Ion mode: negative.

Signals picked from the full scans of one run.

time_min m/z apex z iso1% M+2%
16.60 452.329 9.7e2 1 22 5
16.63 467.356 2.1e2 - - -
16.63 711.502 1.4e2 1 58 -
16.72 465.339 1.2e2 - - -
16.75 915.690 9.8e1 - - -
16.79 1107.863 1.3e2 - - -
16.84 904.688 1.0e2 - - -
16.86 887.695 1.0e3 1 69 24
16.86 873.684 1.5e2 - - -
16.86 671.510 1.1e2 - - -
16.87 901.677 9.8e2 1 70 30
16.87 465.338 1.7e2 1 39 -
16.88 951.780 1.2e2 - - -
16.90 999.802 1.1e2 - - -
16.91 697.519 3.0e2 - - -
16.92 437.343 1.2e3 1 38 8
16.92 669.518 1.6e2 - - -
16.92 1089.836 1.0e2 - - -
16.93 697.513 2.6e2 1 59 -
16.95 112.988 1.3e2 - - -
16.95 669.513 1.5e2 - - -
17.00 791.495 2.4e3 1 44 16
17.00 719.441 5.3e2 1 44 -
17.00 685.382 2.5e2 1 43 -
17.00 745.497 1.9e2 1 51 -
17.00 794.499 9.6e1 - - -
17.01 679.410 3.8e2 1 42 -
17.01 680.409 1.5e2 - - -
17.02 571.390 9.6e1 - - -
17.04 1133.859 8.5e2 1 90 -
17.05 915.692 1.9e2 1 74 44
17.05 951.775 1.3e2 - - -
17.05 909.730 1.0e2 - - -
17.06 1147.856 2.0e2 1 88 60
17.06 998.810 1.8e2 - - -
17.06 585.364 1.8e2 - - -
17.06 873.676 1.7e2 1 66 32
17.06 815.602 1.5e2 1 64 -
17.06 670.521 1.0e2 - - -
17.06 981.584 9.4e1 1 58 -
17.06 466.339 1.7e3 1 25 -
17.07 1135.865 4.0e2 1 45 -
17.07 999.801 1.4e2 1 57 26
17.07 859.599 9.9e1 - - -
17.09 479.318 1.4e3 1 38 -
17.12 699.507 3.9e2 1 44 18
17.12 1108.852 9.4e1 - - -
17.13 859.590 1.1e2 - - -
17.16 697.516 4.7e2 1 56 -
17.17 571.384 1.5e2 - - -
17.17 916.697 1.0e2 - - -
17.17 889.688 9.7e1 - - -
17.17 684.516 1.2e2 - - -
17.17 979.773 9.2e1 1 67 67
17.18 1123.862 9.6e1 - - -
17.20 451.352 1.6e3 - - -
17.20 452.361 6.0e2 - - -
17.20 481.337 2.6e2 1 34 10
17.20 1089.831 1.5e2 1 79 -
17.21 909.731 9.8e1 - - -
17.22 1092.844 1.4e2 - - -
17.22 951.786 1.2e2 - - -
17.23 951.779 1.2e2 - - -
17.25 1148.856 1.6e2 - - -
17.26 1108.867 1.0e2 - - -
17.27 805.620 9.2e1 1 69 -
17.30 909.730 9.7e1 - - -
17.31 669.524 2.4e3 1 52 15
17.32 1077.804 1.1e2 - - -
17.35 527.450 2.1e2 - - -
17.39 829.621 9.9e1 - - -
17.39 452.346 1.2e2 - - -
17.40 1089.839 1.4e2 - - -
17.40 1137.858 1.0e2 - - -
17.41 1092.852 1.3e2 - - -
17.42 797.551 1.0e2 - - -
17.43 1148.866 1.6e2 - - -
17.44 697.515 6.0e2 1 46 20
17.45 1122.860 2.6e2 - - -
17.45 641.489 1.3e2 - - -
17.48 1180.852 9.2e1 1 65 -
17.49 917.689 1.2e2 - - -
17.50 1089.831 1.3e2 - - -
17.51 1123.852 1.2e2 - - -
17.51 929.700 1.1e2 - - -
17.53 1050.803 9.5e1 - - -
17.54 917.671 1.1e2 - - -
17.56 465.355 4.5e2 - - -
17.58 1089.822 1.5e2 - - -
17.61 114.938 2.6e2 - - -
17.61 203.873 1.3e2 - - -
17.61 998.808 2.2e2 - - -
17.61 684.513 1.7e2 - - -
17.61 466.352 1.3e2 - - -
17.61 205.870 1.2e2 - - -
17.63 669.496 1.6e3 1 50 15
17.63 929.714 1.1e2 - - -
17.64 997.805 2.8e2 - - -
17.64 951.777 1.4e2 1 69 -
17.64 799.585 1.0e2 - - -
17.66 685.522 3.9e2 1 49 20
17.66 1123.857 1.0e2 - - -
17.67 885.681 4.2e2 1 69 -
17.67 999.807 1.7e2 - - -
17.68 902.685 1.5e2 1 52 -
17.69 1091.844 2.2e2 1 72 -
17.69 1089.834 1.4e2 - - -
17.69 799.595 1.1e2 - - -
17.70 916.676 2.7e2 1 67 -
17.70 1064.792 1.9e2 - - -
17.71 529.430 8.0e2 1 36 10
17.71 965.791 1.1e2 1 74 -
17.72 1000.802 9.3e1 - - -
17.72 915.671 4.2e2 - - -
17.72 1065.797 1.3e2 - - -
17.72 647.416 1.0e2 - - -
17.73 887.679 3.4e2 - - -
17.73 1063.790 2.2e2 - - -
17.73 1090.839 1.2e2 - - -
17.73 805.627 1.0e2 - - -
17.74 797.414 2.2e2 1 59 31
17.75 697.484 3.4e3 1 48 15
17.75 719.476 2.1e2 1 51 -
17.75 1049.797 1.9e2 1 72 49
17.76 1119.846 1.8e3 1 81 39
17.76 888.677 2.0e2 - - -
17.76 1136.867 1.9e2 - - -
17.76 573.439 1.6e2 - - -
17.76 979.779 9.5e1 - - -
17.77 1105.859 8.2e2 1 79 38
17.77 1147.860 1.9e2 - - -
17.77 899.671 1.1e2 1 63 -
17.77 965.802 1.0e2 - - -
17.77 1000.815 9.4e1 - - -
17.78 613.430 2.8e2 1 50 -
17.78 1103.837 1.0e2 - - -
17.78 655.514 1.0e2 - - -
17.78 1077.808 1.1e2 1 71 -
17.82 190.931 7.9e2 - - -
17.82 763.589 2.2e2 - - -
17.82 576.708 2.1e2 - - -
17.82 775.593 1.7e2 - - -
17.82 572.708 1.7e2 - - -
17.82 759.595 1.7e2 - - -
17.82 845.550 1.6e2 - - -
17.82 685.632 1.6e2 - - -
17.82 798.585 1.5e2 - - -
17.82 579.716 1.3e2 - - -
17.82 387.796 1.2e2 - - -
17.82 803.572 1.1e2 - - -
17.82 583.716 1.0e2 - - -
17.83 146.940 3.9e2 - - -
17.83 804.571 1.8e2 - - -
17.83 812.566 1.3e2 - - -
17.83 611.712 3.0e2 - - -
17.83 420.792 2.2e2 - - -
17.83 180.903 1.8e2 - - -
17.83 218.873 1.7e2 - - -
17.83 566.718 1.6e2 - - -
17.83 461.792 1.5e2 - - -
17.83 537.717 1.5e2 - - -
17.83 492.728 1.1e2 - - -
17.83 508.724 1.1e2 - - -
17.83 568.704 1.0e2 - - -
17.83 755.581 1.0e2 - - -
17.84 102.950 3.2e2 - - -
17.84 262.862 2.9e2 - - -
17.84 263.868 2.1e2 - - -
17.84 541.714 1.7e2 - - -
17.84 217.864 1.5e2 - - -
17.84 683.639 1.5e2 - - -
17.84 716.633 1.1e2 - - -
17.85 307.859 2.1e2 - - -
17.85 173.875 1.7e2 - - -
17.85 174.882 1.2e2 - - -
17.85 453.786 1.0e2 - - -
17.88 128.882 1.1e2 - - -
17.89 162.841 6.0e2 - - -
17.89 125.876 2.0e2 - - -
17.89 127.874 1.5e2 - - -
17.89 126.883 1.3e2 - - -
17.89 141.872 1.3e2 - - -
17.89 176.842 1.3e2 - - -
17.94 615.704 9.8e1 - - -
17.95 352.859 1.2e2 - - -
17.95 218.872 1.0e2 - - -
17.96 173.875 1.4e2 - - -
17.97 307.860 1.8e2 1 17 -
17.97 469.781 9.7e1 1 23 -
17.99 190.931 2.3e2 - - -
17.99 146.941 1.9e2 - - -
17.99 541.718 1.1e2 - - -
17.99 453.789 1.1e2 - - -
17.99 263.872 1.6e2 - - -
17.99 262.863 1.6e2 - - -
18.00 102.951 2.2e2 - - -
18.00 352.854 9.2e1 - - -
